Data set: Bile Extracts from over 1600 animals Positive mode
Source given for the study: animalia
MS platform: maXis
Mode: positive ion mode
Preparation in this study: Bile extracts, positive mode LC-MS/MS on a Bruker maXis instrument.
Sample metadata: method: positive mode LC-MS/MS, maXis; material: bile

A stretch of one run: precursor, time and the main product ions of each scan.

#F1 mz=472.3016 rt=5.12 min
high: 472.2988
mid: 110.0856 114.0537 261.1002 397.1842 454.2992 469.2769
low: 111.1059 126.1344 134.9939 140.0722 143.1301 166.0854 171.0863 229.0402 261.1885 295.1919 376.9087 390.0555 395.2907 415.1771 454.2497

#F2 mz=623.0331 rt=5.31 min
high: 393.9688 455.9876 475.9925 477.9916 540.0048 558.0186 623.0333
mid: 204.9734 287.9513 289.9456 290.9254 331.9515 333.9461 351.9602 353.9544 371.9650 413.9758 415.9682 457.9844 494.0092 541.0117 559.0242

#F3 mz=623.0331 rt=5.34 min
high: 475.9936 477.9862 540.0070 558.0220 623.0317
mid: 125.9922 269.9361 287.9481 289.9431 331.9543 351.9556 353.9529 373.9693 393.9680 413.9714 415.9635 455.9815 457.9777 478.9828 541.0128
low: 329.9621 391.9779

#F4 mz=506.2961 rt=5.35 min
high: 148.0077 488.2798
mid: 149.9970 488.2157 489.2848 506.2970
low: 111.0816 126.0254 148.0406 149.0090 173.1130 173.1349 175.1340 184.0731 201.1740 257.1960 257.2373 310.1749 337.2738 488.1433 490.2465 504.2688

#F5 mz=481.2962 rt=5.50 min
high: 173.1357 184.0742 383.3261
mid: 135.1199 145.1053 147.1199 149.1377 159.1190 161.1346 171.1191 185.0800 187.1471 201.1696 213.1617 253.1739 255.2113 271.2447 283.2480 355.1907 365.3267 366.3208 463.2957

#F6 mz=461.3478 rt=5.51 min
high: 184.0750 461.3438
mid: 99.0476 109.1058 112.0816 121.1032 130.0848 133.1047 136.0803 137.0516 145.1020 147.1261 152.0475 166.0682 175.1268 185.0710 187.1461 229.2103 379.2842 393.1861 458.3098 459.3497

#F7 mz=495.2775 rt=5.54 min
high: 104.1109 184.0747 397.3040
mid: 109.1050 125.0014 145.1055 173.0934 173.1248 174.1371 175.1146 185.0765 188.1100 195.0095 243.2025 251.1762 269.1810 297.2650 321.2469 353.2554 379.3039 398.3076 415.3059

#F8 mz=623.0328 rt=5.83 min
high: 393.9695 455.9846 475.9922 477.9910 540.0060 558.0178 623.0309
mid: 287.9504 289.9429 290.9247 331.9554 351.9535 353.9486 373.9653 413.9735 415.9686 457.9828 478.9862 541.0126
low: 309.9475 329.9594 391.9732

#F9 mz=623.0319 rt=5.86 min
high: 393.9698 455.9894 475.9890 477.9900 540.0067 558.0227 623.0322
mid: 125.9949 269.9335 287.9516 289.9359 290.9236 331.9559 333.9472 349.9624 351.9603 411.9801 413.9692 415.9667 457.9806 478.9955 541.0084

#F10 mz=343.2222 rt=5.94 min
high: 341.2056 343.2183
mid: 107.0896 116.0351 120.0859 145.0983 146.0725 167.0909 171.1236 184.0813 201.1188 233.0386 256.1328 265.2647 297.2999 301.1753 325.2165 327.0548 327.0811 341.2803
low: 157.0962 341.1534

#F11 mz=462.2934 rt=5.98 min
high: 339.2866 419.2491
mid: 120.9656 401.2324 419.1734 420.2532 462.2946
low: 126.0269 166.0748 176.9971 184.0617 224.1189 243.1659 264.1506 272.9301 316.1740 339.2301 340.2906 402.2517 403.2332 420.1981 421.2662

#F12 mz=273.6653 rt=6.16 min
high: 104.1090 184.0748 190.9677 216.9788 228.9806 244.0254
mid: 125.0059 131.0017 148.9953 150.0269 154.9385 167.0229 172.9386 172.9562 180.9583 185.0756 198.9695 226.0197 243.9906 246.9895 254.9889 258.0411

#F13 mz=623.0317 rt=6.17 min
high: 365.1353 393.9680 475.9972 477.9880 540.0056 558.0162 623.0334
mid: 125.9923 269.9398 277.2190 289.9447 290.9279 331.9526 351.9564 353.9496 366.1357 413.9833 415.9704 455.9829 457.9747 478.9766 541.0010

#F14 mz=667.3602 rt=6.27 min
high: 365.1345 366.1369
mid: 325.2128 327.2310
low: 326.2121 367.1393

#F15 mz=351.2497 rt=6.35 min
high: 184.0763 351.2513
mid: 124.9994 135.1042 148.9872 159.1110 177.0587 187.1448 213.1510 215.1826 231.0826 233.1473 233.1714 234.1510 264.0328 264.2709 301.2147 308.9142 349.2359

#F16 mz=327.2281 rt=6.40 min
high: 325.2120 327.2274
mid: 233.0422
low: 97.0672 105.0720 128.0612 145.1015 153.0260 159.0405 181.1050 205.1284 207.1179 211.1376 215.1147 216.9658 225.1120 228.0916 233.0194 246.9938 251.0545 257.1524 269.0393

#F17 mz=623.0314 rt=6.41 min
high: 393.9715 475.9937 477.9936 540.0061 558.0168 623.0337
mid: 289.9469 331.9548 351.9565 353.9576 413.9716 415.9773 455.9858 457.9789 478.9772 539.8881 540.9998
low: 287.9479 290.9294 292.9217 333.9495 373.9599

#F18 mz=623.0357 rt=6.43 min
high: 475.9930 477.9912 540.0070 558.0146 623.0319
mid: 269.9307 289.9430 291.9487 327.2327 331.9554 351.9684 353.9527 393.9688 413.9758 415.9773 455.9871 457.9847 541.0083
low: 204.9725 325.2129 395.9611 414.9595

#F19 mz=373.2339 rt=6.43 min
high: 373.2309
mid: 107.0870 111.0768 115.0736 147.1211 201.1587 240.0401 258.9677 322.2417 329.6560 353.2073

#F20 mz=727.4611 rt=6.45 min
high: 727.4600
low: 146.9788 184.0760 197.1297 252.0354 264.2691 316.1762 341.2111 342.1690 363.7470 365.1167 411.0631 428.1565 461.1987 487.2626 487.3011 542.3942 542.4893 543.4746 666.4721 667.4876 725.5422

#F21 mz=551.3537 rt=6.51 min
high: 551.3538
mid: 184.0762
low: 104.1079 111.0460 127.0399 136.9342 171.0556 172.0697 185.0717 188.0626 195.0061 215.0929 258.1161 271.1620 303.1334 327.2286 341.3093 363.1820 425.2219 461.2580 462.2149 465.2446

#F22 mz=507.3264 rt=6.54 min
high: 104.1091 184.0744 507.3281
mid: 125.0016

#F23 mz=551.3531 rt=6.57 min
high: 184.0750 551.3558
mid: 104.1104 185.0803 195.0060 462.2608
low: 155.0770 207.9933 252.9497 258.1214 259.1234 264.2730 325.1999 327.2301 341.3069 342.3183 369.3278 419.2594 473.3132 509.3144 548.4446 549.4509

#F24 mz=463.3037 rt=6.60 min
high: 294.3142 312.3247
mid: 165.0939 294.2788 392.2964
low: 98.9878 154.9992 163.1021 188.0733 199.0762 292.3044 294.1957 295.3233 303.1472 325.2205 327.2356 368.2348 393.2284 393.2928 425.2825 448.2774 448.3243

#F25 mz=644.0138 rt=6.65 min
high: 327.2263 341.2058 341.2656
mid: 104.1055 235.0827 302.1865 325.2152 328.1985 328.2324 337.2043 337.2294 339.2358 339.2697 342.2136 343.2123 345.2007 345.2443 359.2146 365.1082 365.1434 640.4249 641.3669

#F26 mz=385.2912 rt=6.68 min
high: 327.2318 385.2942
mid: 107.0847 115.0450 188.1431 191.1820 264.2645 275.1593 277.2256 324.3296 325.1945 328.2414
low: 105.0786 111.0452 129.0933 326.2070 343.2030

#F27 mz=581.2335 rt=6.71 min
high: 327.2282 361.1253 362.1265 459.1916 581.2346
mid: 184.0763 243.1012 297.2198 297.2448 323.1624 328.2154 361.0175 363.1389 369.3538
low: 165.0962 239.0898 240.0945 242.1190 281.1181 432.2293 459.1074 460.1832

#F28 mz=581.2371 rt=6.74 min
high: 327.2330 361.1252 459.1991 581.2393
mid: 163.0760 239.0941 328.2314 362.1313 363.1222 382.3446
low: 156.0261 158.1206 184.0754 191.1839 243.1083 261.1051 262.1098 337.1564 349.3187 459.1205 467.2080 523.3322

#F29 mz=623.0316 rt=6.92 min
high: 393.9754 455.9881 477.9901 540.0061 558.0160 623.0309
mid: 269.9324 287.9500 289.9416 331.9527 349.9686 351.9612 352.9440 353.9531 413.9732 415.9695 457.9789 475.9921 539.8681 539.9277 541.0110 619.4361

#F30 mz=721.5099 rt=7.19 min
high: 721.5089
mid: 184.0734 373.2036
low: 133.0939 146.9830 185.0677 211.1278 264.2748 307.2679 327.2068 365.1311 371.2572 373.1658 393.2165 393.2635 395.2874 404.2473 417.2371 542.5011 666.4767 719.4331 719.4634

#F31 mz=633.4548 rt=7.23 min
high: 327.2279 633.4573
mid: 325.2106 328.2313 329.2432 349.2097 350.2173
low: 229.1261 309.2151 325.2696 326.2202 327.1797 329.1853 343.2057 345.2003 348.2892 349.0638 351.2170 357.1677 361.2681 368.2560 631.3830

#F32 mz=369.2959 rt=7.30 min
high: 369.2968
mid: 105.0764 106.0788 184.0705 327.2001 327.2286 328.2365 330.2668 367.3310
low: 105.0335 111.0756 135.1214 159.1197 163.1039 283.1240 309.2154 310.2144 367.2078

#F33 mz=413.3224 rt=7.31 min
high: 413.3208
low: 119.0729 128.0734 153.0835 193.0925 233.0912

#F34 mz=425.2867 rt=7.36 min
high: 425.2820
mid: 149.0221 149.1264 202.9722 223.1758 255.0928 309.1635 423.2701

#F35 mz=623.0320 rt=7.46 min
high: 393.9653 413.9752 475.9922 477.9889 540.0063 541.0056 558.0162 623.0340
mid: 125.9961 269.9314 289.9237 292.9380 329.9600 331.9526 335.2408 351.9551 353.9560 391.9743 395.9652 415.9709 455.9837 457.9811

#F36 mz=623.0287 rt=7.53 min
high: 393.9670 455.9840 475.9926 477.9797 540.0057 558.0154 623.0278
mid: 125.9918 287.9450 289.9464 290.9263 331.9527 333.9477 349.9533 351.9639 395.9566 413.9767 415.9712 457.9809 478.9973 541.0085 621.4684

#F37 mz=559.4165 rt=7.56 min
high: 301.2085 559.4158
mid: 147.1074 267.2029 302.2137 404.2184 556.4944
low: 140.0775 153.1317 200.9509 273.2094 287.2347 301.1503 557.4907

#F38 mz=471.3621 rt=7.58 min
high: 471.3659
mid: 95.0912 149.1387 248.1143
low: 97.0630 102.0947 121.0990 132.0407 181.1337 183.1008 184.0742 191.0901 191.1352 202.1120 229.1979 315.0418 327.2248 423.2839 468.3544 469.2078 469.2690 469.3472

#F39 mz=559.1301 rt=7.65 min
high: 559.1274
mid: 556.4888
low: 109.0995 137.0492 145.1062 184.0755 220.1708 225.0426 235.0888 277.0729 284.9959 286.9605 301.0698 302.0370 345.2274 357.0779 556.3789 556.4308 557.3198 557.4695

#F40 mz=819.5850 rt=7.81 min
high: 184.0750 819.5836
mid: 185.0762
low: 200.9581 214.0913 327.2235 363.2830

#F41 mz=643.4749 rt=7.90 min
high: 643.4738
mid: 200.9533 232.9040 306.8116 323.2107 641.4296
low: 207.1038 264.2899 366.2267 383.3283 601.3106 640.5004

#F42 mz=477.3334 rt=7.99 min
high: 475.3261 477.3328
mid: 419.3241 475.2366 475.3798
low: 133.1031 305.2103 415.2340 417.2816 417.3196 420.3460 435.3267 437.3007 459.2837 460.3280 461.3191 462.3229 474.2175 474.2683 474.3235

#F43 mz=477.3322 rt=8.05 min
high: 477.3297
mid: 475.2763 475.3175
low: 95.0560 163.1526 289.2726 290.1741 319.2172 354.2379 363.2617 403.1743 409.3224 415.2943 417.3016 419.3125 433.3117 435.3149 437.2881 439.2651 458.2700 460.3325 474.3160

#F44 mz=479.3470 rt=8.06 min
high: 477.3334 479.3457
mid: 461.3472 476.3102
low: 119.0917 121.1142 129.0935 214.1778 240.0783 249.1795 264.2747 265.0492 312.1282 391.0952 393.3003 417.3553 419.2829 419.3344 420.3318 462.3857 476.3684 476.3944

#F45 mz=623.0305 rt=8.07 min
high: 393.9698 455.9883 477.9901 540.0054 558.0146 623.0346
mid: 285.9539 289.9422 291.9145 311.9366 331.9549 334.1545 351.9568 352.9467 373.9704 411.9812 413.9747 415.9632 475.9470 475.9821 541.0189 620.4353

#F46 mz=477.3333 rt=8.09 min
high: 477.3345
mid: 475.2886 475.3297
low: 111.1193 165.1619 240.0814 403.3187 419.3284 458.2457 459.2734 459.3135 461.3199 474.3374 475.2527 475.4028

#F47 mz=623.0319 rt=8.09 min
high: 415.9750 455.9885 477.9934 540.0062 558.0144 623.0275
mid: 287.9465 290.9321 331.9459 351.9503 352.9427 371.9689 393.9725 413.9742 457.9894 475.9467 475.9953 478.9758 541.0078 620.4018 620.9203 621.4005

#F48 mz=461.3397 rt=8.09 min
high: 461.3371
mid: 459.3093
low: 189.1651 217.1543 234.2370 307.1839 308.3051 421.3156 458.3467 459.3800

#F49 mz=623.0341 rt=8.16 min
high: 455.9892 475.9936 477.9859 540.0045 558.0214 623.0280
mid: 269.9274 287.9514 289.9462 309.9534 311.9373 331.9516 349.9482 352.9464 373.9516 393.9674 413.9554 413.9744 415.9716 455.9430 457.9821 541.0056

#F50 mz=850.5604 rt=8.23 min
high: 146.9843 413.2610 461.3382 462.3364 599.4996 723.4869 782.5640 783.5710
mid: 184.0795 393.2956 459.2996 463.3061 463.3599 477.3362 577.5078 578.5298 599.3038 600.5000 723.4096 724.4901 784.5228 784.5716

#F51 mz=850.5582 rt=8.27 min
high: 146.9837 413.2678 461.3367 577.5176 599.5046 600.5110 723.4959 782.5631 783.5736
mid: 184.0780 414.2753 459.3250 459.3529 462.2916 462.3407 463.3132 463.3415 479.3232 724.4649 724.5046 783.4392 784.5663

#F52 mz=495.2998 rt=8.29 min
high: 495.3024
mid: 153.0532 184.0737 209.1103 226.9549 301.1750 493.3401
low: 134.9965 137.0986 158.9657 184.8892 242.8460

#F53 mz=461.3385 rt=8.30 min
high: 461.3360
mid: 459.3241
low: 184.8899 191.1627 200.9536 216.1950 260.2101 279.0212 421.3103 445.3551

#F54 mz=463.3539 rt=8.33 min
high: 461.3357 463.3493
low: 135.0062 183.0588 405.3078 405.3437 433.3105 434.2885 460.2095 460.3188 461.4302

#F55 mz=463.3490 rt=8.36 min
high: 461.3329 463.3501
low: 134.9992 291.2449 381.2784 405.3071 421.2976 431.3361 460.3329 460.3830 461.2049 461.2383

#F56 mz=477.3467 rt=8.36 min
high: 115.0794 205.1532 225.1431 226.8753 263.2037 382.8755 435.2874 474.4120 475.3203 475.3659 475.4285
mid: 121.0983 225.0338

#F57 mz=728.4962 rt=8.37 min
high: 184.0750 393.2884
mid: 185.0783 200.9565 379.2646 391.3176 392.3266 394.3032 472.9121 542.4771 589.5306 667.4935 711.7941 725.3911 726.5653 728.4880
low: 346.2661 557.3458 599.3215

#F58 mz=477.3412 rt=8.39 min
high: 102.0556 140.0689 193.0784 194.1200 309.1414 341.1907 437.3370 461.3277 474.3383 475.2740 475.3397

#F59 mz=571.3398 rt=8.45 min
high: 284.2888 311.2855 571.3339
mid: 105.0756 137.0455 186.8969 200.9208 252.8561 254.8694 255.2330 268.2134 283.2514 299.1186 312.3221 449.2968 503.3794 568.3739 568.5572 569.3842 569.5533

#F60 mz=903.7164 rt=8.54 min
high: 463.3493 464.3521
mid: 461.3340 465.3571
low: 226.9498 325.0004 462.3503 464.2648 466.3750

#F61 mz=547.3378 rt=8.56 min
high: 545.4202 547.3423
mid: 122.1035 216.9262 252.8694 477.3231 544.4791 544.5446 545.3561 545.5409
low: 95.0883 106.0411 139.0752 184.8931 200.9450 220.1667 243.0986 264.2714 363.3080 433.3279 478.3637 487.3765

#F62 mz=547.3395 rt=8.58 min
high: 544.5378 545.4191 547.3367
mid: 184.8951 190.9359 204.9816 223.1279 237.1116 249.1219 274.1677 298.3548 301.0689 389.3156 420.2733 425.3141 474.4274 487.3700 515.3533 544.4488 545.5212

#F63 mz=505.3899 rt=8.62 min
high: 463.3536 464.3550
mid: 184.8927 447.3871 461.3311 462.3297 465.3601 503.4080 505.3889
low: 111.1223 135.0049 157.0967 177.0129 253.8802 348.2098 356.1786 447.3516 466.3045 466.3676 474.3563 479.3634 502.3829
